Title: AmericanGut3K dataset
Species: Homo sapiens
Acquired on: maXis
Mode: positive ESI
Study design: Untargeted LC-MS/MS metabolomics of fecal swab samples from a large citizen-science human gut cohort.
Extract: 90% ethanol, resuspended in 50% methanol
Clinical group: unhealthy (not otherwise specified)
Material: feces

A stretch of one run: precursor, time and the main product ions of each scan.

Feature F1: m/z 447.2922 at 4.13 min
m/z: 129.0615 153.0640 187.1551 191.9710 193.0499 247.1878 411.2729 427.3272 429.1222 431.3250 434.3213 443.4295 445.2308 447.2928
INTENSITY: 3 3 3 3 5 3 4 3 6 6 3 3 3 100

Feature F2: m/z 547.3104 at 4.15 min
m/z: 87.0414 89.0592 102.0648 133.0833 157.1267 166.0904 177.1118 199.1331 200.1323 210.1176 221.1506 523.2065 544.3571 547.3064
INTENSITY: 3 5 3 11 4 5 8 9 3 4 6 3 4 100

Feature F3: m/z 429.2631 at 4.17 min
m/z: 129.1020 182.1513 314.1035 333.8158 365.3289 372.2727 387.2394 408.2601 419.1322 426.7181 427.2397 427.2680 427.3148 429.2626
INTENSITY: 3 3 3 4 3 3 3 4 3 3 12 8 4 100

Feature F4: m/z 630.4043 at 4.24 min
m/z: 89.0620 133.0835 199.1331 200.1352 219.1270 225.1049 243.1593 257.1633 284.1541 533.3464 595.3635 596.3712 618.8571 630.4061
INTENSITY: 14 10 100 12 4 5 6 4 4 4 8 8 4 30

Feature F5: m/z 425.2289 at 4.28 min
m/z: 89.0601 143.1086 196.0875 201.0048 205.0805 211.1201 239.0417 277.1160 331.2267 351.2106 388.1082 409.1601 422.7334 425.2283
INTENSITY: 6 43 4 4 3 4 3 4 6 3 3 4 4 100

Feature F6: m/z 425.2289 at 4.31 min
m/z: 94.0724 113.0951 119.0540 133.0838 143.1071 144.1078 270.0782 306.1748 347.0031 371.2579 373.6940 411.1088 423.1747 425.2285
INTENSITY: 2 2 2 2 24 8 2 2 2 2 2 2 3 100

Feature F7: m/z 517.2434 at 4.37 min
m/z: 95.0470 143.1040 185.1002 229.1121 351.2000 361.1878 375.2001 397.2018 415.2084 421.2015 422.2118 439.2153 457.2163 517.2372
INTENSITY: 24 30 20 21 29 21 23 19 33 19 22 34 37 100

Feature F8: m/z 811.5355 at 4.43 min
m/z: 243.1375 335.2380 351.2317 353.2478 354.2494 369.2430 370.2457 371.2548 387.2525 389.2673 405.2629 406.2670 407.2786 408.2824
INTENSITY: 24 13 22 62 17 67 15 20 43 34 100 28 89 21

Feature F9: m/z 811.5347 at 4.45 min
m/z: 243.1381 307.2397 323.2371 351.2311 353.2476 369.2409 370.2451 371.2579 387.2524 389.2681 405.2635 406.2664 407.2798 408.2815
INTENSITY: 23 15 15 25 73 69 15 31 48 35 89 22 100 29

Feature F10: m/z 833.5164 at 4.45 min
m/z: 353.2458 371.2596 389.2668 407.2772 408.2833 424.3039 427.2450 428.2476 429.2598 430.2650 431.2678 447.2723 831.4985 833.5175
INTENSITY: 6 3 6 9 4 4 100 26 64 13 2 3 8 11

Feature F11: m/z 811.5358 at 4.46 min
m/z: 243.1406 307.2417 351.2317 353.2469 354.2484 369.2429 370.2450 371.2555 387.2531 389.2677 405.2648 406.2663 407.2775 408.2811
INTENSITY: 19 12 22 64 13 43 11 28 35 42 82 26 100 29

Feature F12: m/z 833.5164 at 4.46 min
m/z: 353.2451 389.2691 407.2771 408.2817 423.2938 424.3021 427.2452 428.2494 429.2619 430.2626 445.2568 628.3776 831.4998 833.5198
INTENSITY: 6 5 11 2 3 4 100 27 65 18 4 3 10 12

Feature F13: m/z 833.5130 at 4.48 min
m/z: 307.2428 353.2487 371.2622 389.2711 407.2779 408.2799 424.3053 427.1897 427.2440 428.2502 429.2591 430.2620 831.5024 833.5186
INTENSITY: 3 5 3 5 9 3 4 3 100 19 61 17 7 13

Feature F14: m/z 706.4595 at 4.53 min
m/z: 92.0766 143.1064 144.1043 188.1042 212.8919 221.1407 377.1083 444.2015 487.2848 674.4714 689.4662 701.2263 703.2997 706.4662
INTENSITY: 12 61 11 10 11 11 12 10 10 12 13 11 11 100

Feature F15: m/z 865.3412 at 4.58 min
m/z: 142.9306 290.1684 303.1414 366.1339 429.1192 441.2082 459.1442 474.1415 575.0029 622.0129 647.3589 716.7014 851.4244 865.3489
INTENSITY: 12 17 9 9 17 10 10 10 10 12 9 10 13 100

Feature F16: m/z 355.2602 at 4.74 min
m/z: 95.0884 119.0862 129.0709 157.1011 161.1323 169.0697 173.1339 187.1472 213.1715 227.1748 247.1723 254.2033 353.1545 355.2630
INTENSITY: 7 6 7 9 11 6 6 10 5 8 7 9 5 100

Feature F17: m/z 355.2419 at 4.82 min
m/z: 93.0720 106.8652 107.0855 121.1065 121.8436 142.0803 161.1345 173.0985 187.1521 209.1747 216.1279 227.1780 249.1829 355.2466
INTENSITY: 3 4 4 3 3 3 6 3 3 3 4 4 3 100

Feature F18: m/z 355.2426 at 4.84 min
m/z: 111.1186 121.0686 121.1011 135.1171 145.0989 147.1143 161.1288 175.1494 181.1241 225.1129 263.2023 295.0479 353.1808 355.2442
INTENSITY: 4 4 5 7 5 7 4 8 6 4 5 4 5 100

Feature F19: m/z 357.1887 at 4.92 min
m/z: 133.1043 135.1164 160.1233 170.1639 187.0605 188.0613 189.1692 201.1615 211.2601 243.2089 273.1780 324.2202 340.8797 357.1896
INTENSITY: 6 5 5 5 3 3 4 7 5 5 4 5 4 100

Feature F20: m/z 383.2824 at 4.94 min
m/z: 133.0857 171.1381 172.1407 365.2540 381.1827
INTENSITY: 2 100 12 13 2

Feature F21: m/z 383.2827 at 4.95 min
m/z: 171.1377 172.1411 365.2546 366.2618
INTENSITY: 100 12 10 2

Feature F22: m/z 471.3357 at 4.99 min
m/z: 89.0594 133.0853 171.1377 172.1423 453.3051 454.3125 471.3335
INTENSITY: 4 3 100 12 16 5 5

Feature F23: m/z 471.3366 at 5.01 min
m/z: 89.0601 133.0856 171.1382 172.1407 453.3059 454.3097 471.3380
INTENSITY: 2 3 100 9 16 5 4

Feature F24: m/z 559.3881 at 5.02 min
m/z: 89.0601 133.0858 171.1383 172.1417 177.1117 541.3589 542.3639 559.3882
INTENSITY: 4 6 100 12 2 22 7 14

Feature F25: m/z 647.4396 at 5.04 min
m/z: 89.0593 133.0848 171.1380 172.1417 177.1122 629.4113 630.4166 647.4410
INTENSITY: 9 6 100 10 3 12 3 18

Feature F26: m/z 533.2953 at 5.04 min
m/z: 117.0659 147.1117 157.1028 172.1402 217.1649 275.1116 304.1928 312.1671 363.1591 390.8058 475.2831 526.2719 530.3449 533.2914
INTENSITY: 2 2 2 3 2 2 2 2 2 2 4 2 2 100

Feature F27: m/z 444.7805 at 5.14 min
m/z: 89.0595 127.1094 133.0850 171.1375 172.1436 177.1145 183.1144 196.0862 207.1288 229.1431 249.1830 385.0985 427.2894 429.1133
INTENSITY: 15 7 14 100 11 5 6 5 6 5 5 5 10 5

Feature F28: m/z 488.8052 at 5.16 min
m/z: 94.0698 108.9541 133.0875 167.0789 171.1361 172.1432 199.1702 248.1645 353.2437 412.1462 427.2603 433.3262 473.1436 473.9949
INTENSITY: 7 8 17 8 100 9 8 9 9 13 9 8 12 10

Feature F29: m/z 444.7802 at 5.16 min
m/z: 87.0423 127.1101 171.1379 172.1383 177.1103 221.1332 265.1713 271.1814 362.2267 373.2187 409.2784 427.2845 429.1272 430.1301
INTENSITY: 14 29 100 26 16 14 19 13 10 14 11 28 15 12

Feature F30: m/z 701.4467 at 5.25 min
m/z: 175.1141 197.1370 286.2953 335.2314 353.2456 354.2537 371.2533 372.2609 389.2673 390.2766 391.2730 406.3087 437.2018 698.3140
INTENSITY: 11 14 8 39 29 29 31 17 100 24 15 13 17 14

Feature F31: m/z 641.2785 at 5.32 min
m/z: 117.0722 143.0822 145.1028 199.1491 313.2712 314.2824 459.2338 521.2368 579.2735 581.2543 582.2622 639.2985 639.3657 641.2792
INTENSITY: 9 12 10 16 10 11 8 11 10 21 13 25 11 100

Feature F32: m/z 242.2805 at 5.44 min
m/z: 85.1002 86.1042 123.1124 180.9138 197.9386 242.2821
INTENSITY: 16 5 7 4 7 100

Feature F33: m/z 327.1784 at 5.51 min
m/z: 81.0682 115.0505 122.0657 142.0814 149.1324 163.1465 171.0118 231.1255 240.1067 265.2148 281.8953 285.2789 298.1254 327.1768
INTENSITY: 5 6 5 5 11 6 5 6 5 4 4 4 8 100

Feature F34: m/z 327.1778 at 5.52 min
m/z: 97.0070 99.1153 127.0347 151.1177 160.0280 165.1302 167.1493 267.2056 280.2714 281.2462 291.1995 304.1147 325.2148 327.1777
INTENSITY: 4 4 5 6 5 5 5 3 5 5 5 4 8 100

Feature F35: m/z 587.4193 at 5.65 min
m/z: 89.0597 133.0862 177.1134 199.1693 200.1733 569.3889 570.3917 587.4189
INTENSITY: 4 6 3 100 11 23 6 20

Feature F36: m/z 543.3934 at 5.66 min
m/z: 89.0595 133.0855 177.1102 199.1692 200.1736 525.3635 526.3655 543.3953
INTENSITY: 3 3 2 100 14 17 5 7

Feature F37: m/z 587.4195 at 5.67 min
m/z: 89.0598 133.0860 177.1117 199.1692 200.1721 569.3901 570.3928 587.4211
INTENSITY: 5 5 2 100 14 17 5 13

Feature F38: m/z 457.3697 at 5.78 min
m/z: 95.0851 119.0848 135.1169 161.1301 163.1483 173.1325 175.1450 187.1482 189.1617 207.1732 245.1939 421.3495 439.3579 457.3709
INTENSITY: 42 31 50 20 31 16 17 21 16 25 23 32 41 100

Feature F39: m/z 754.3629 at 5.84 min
m/z: 145.1026 241.1463 253.1944 313.2175 333.1985 513.2911 515.2609 633.3256 693.3555 694.3318 695.3259 751.3651 751.4745 754.3679
INTENSITY: 49 30 25 31 27 45 31 49 32 28 100 42 30 79

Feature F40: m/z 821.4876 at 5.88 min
m/z: 131.0934 171.1371 172.1413 215.1310 216.1332 453.2705 576.2868 679.4073 759.3738 817.5468 818.5151 818.5865 819.5301 821.4927
INTENSITY: 5 6 5 6 6 4 5 4 8 6 5 4 4 100

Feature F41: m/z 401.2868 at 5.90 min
m/z: 163.1074 183.1376 185.1296 194.0355 247.2500 269.2204 296.2939 297.2966 377.0010 378.0051 398.3343 399.2475 399.3605 401.2878
INTENSITY: 1 1 2 2 1 1 21 4 2 1 1 1 2 100

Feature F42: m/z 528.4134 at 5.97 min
m/z: 89.0601 133.0869 203.1735 229.1974 258.2458 371.2314 405.2227 406.2252 465.2450 511.3783 512.3918 525.2654 526.2719 528.4166
INTENSITY: 36 33 12 15 12 17 11 14 30 60 22 100 44 83

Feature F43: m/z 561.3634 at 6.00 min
m/z: 107.0693 165.0889 188.1008 210.1230 291.2139 323.2627 395.1715 445.2558 542.8500 558.3730 559.1070 559.3329 559.3771 561.3608
INTENSITY: 6 6 6 7 6 6 7 9 6 9 8 6 10 100

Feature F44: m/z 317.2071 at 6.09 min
m/z: 102.9502 109.0954 139.1488 151.1425 155.0134 181.1493 187.1160 254.2451 255.2546 263.2375 270.2020 270.2769 293.1200 317.2052
INTENSITY: 7 8 11 8 8 7 11 42 7 7 7 20 7 100

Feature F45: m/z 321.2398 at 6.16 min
m/z: 101.0617 111.1213 119.0019 123.1204 137.1329 172.1352 173.1299 185.1508 186.1556 207.1757 245.2211 304.2617 319.2143 321.2424
INTENSITY: 4 6 4 5 7 4 5 5 4 4 6 4 6 100

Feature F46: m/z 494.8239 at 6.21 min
m/z: 85.1011 89.0595 133.0845 155.0107 155.0991 177.1167 210.1216 227.2010 228.2038 229.0486 254.1479 279.1882 486.3064 494.8217
INTENSITY: 2 12 10 4 3 4 3 100 13 3 3 3 3 8

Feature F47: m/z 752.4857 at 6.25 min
m/z: 227.2007 228.2043 551.3018 749.4496 749.9542 750.4521 752.4855
INTENSITY: 2 2 3 4 3 2 100

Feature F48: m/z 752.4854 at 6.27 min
m/z: 227.2007 228.2051 551.3046 749.4517 749.9518 752.4858
INTENSITY: 3 1 3 2 3 100

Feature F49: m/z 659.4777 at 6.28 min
m/z: 89.0598 133.0854 177.1121 227.2010 228.2041 641.4478 642.4522 659.4781
INTENSITY: 6 6 3 100 15 11 5 20

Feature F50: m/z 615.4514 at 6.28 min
m/z: 89.0598 133.0863 177.1126 227.2011 228.2043 597.4215 598.4238 615.4514
INTENSITY: 5 5 2 100 14 11 4 13

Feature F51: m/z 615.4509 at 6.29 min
m/z: 89.0595 133.0857 177.1116 227.2007 228.2038 597.4217 598.4250 615.4514
INTENSITY: 4 5 3 100 15 19 7 21

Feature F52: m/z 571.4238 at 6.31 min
m/z: 89.0597 133.0858 177.1122 227.2006 228.2038 553.3950 554.3988 571.4251
INTENSITY: 4 4 2 100 14 16 5 11

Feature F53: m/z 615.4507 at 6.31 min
m/z: 89.0599 133.0859 227.2006 228.2042 597.4210 598.4258 615.4504
INTENSITY: 4 5 100 16 12 4 14

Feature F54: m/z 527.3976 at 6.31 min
m/z: 89.0597 133.0864 227.2006 228.2040 509.3683 510.3725 527.3976
INTENSITY: 3 3 100 17 18 5 6

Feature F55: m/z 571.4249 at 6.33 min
m/z: 89.0598 133.0857 227.2007 228.2042 553.3944 554.3982 571.4234
INTENSITY: 3 4 100 14 16 5 11

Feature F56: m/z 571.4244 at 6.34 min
m/z: 89.0601 133.0858 227.2007 228.2042 553.3950 554.3973 571.4236
INTENSITY: 4 4 100 15 17 6 11

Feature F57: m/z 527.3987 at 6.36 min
m/z: 89.0595 133.0857 227.2004 228.2042 509.3681 510.3713 527.3972
INTENSITY: 3 3 100 15 19 5 6

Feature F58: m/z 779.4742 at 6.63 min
m/z: 133.1030 227.2001 228.2048 321.2396 322.2408 323.2501 325.2732 733.4546 775.4758 775.5204 776.4824 776.5396 777.4932 779.4734
INTENSITY: 3 10 6 21 5 3 8 4 7 8 10 3 15 100

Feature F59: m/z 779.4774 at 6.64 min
m/z: 133.0999 227.2032 228.2017 321.2388 322.2433 325.2708 723.3898 775.4764 775.5278 776.4908 777.3651 777.4094 777.4937 779.4788
INTENSITY: 2 11 3 73 16 3 3 6 8 5 2 2 13 100

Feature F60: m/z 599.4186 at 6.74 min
m/z: 133.0866 227.2005 228.2034 299.2599 553.3891 599.4179
INTENSITY: 4 100 13 5 3 27
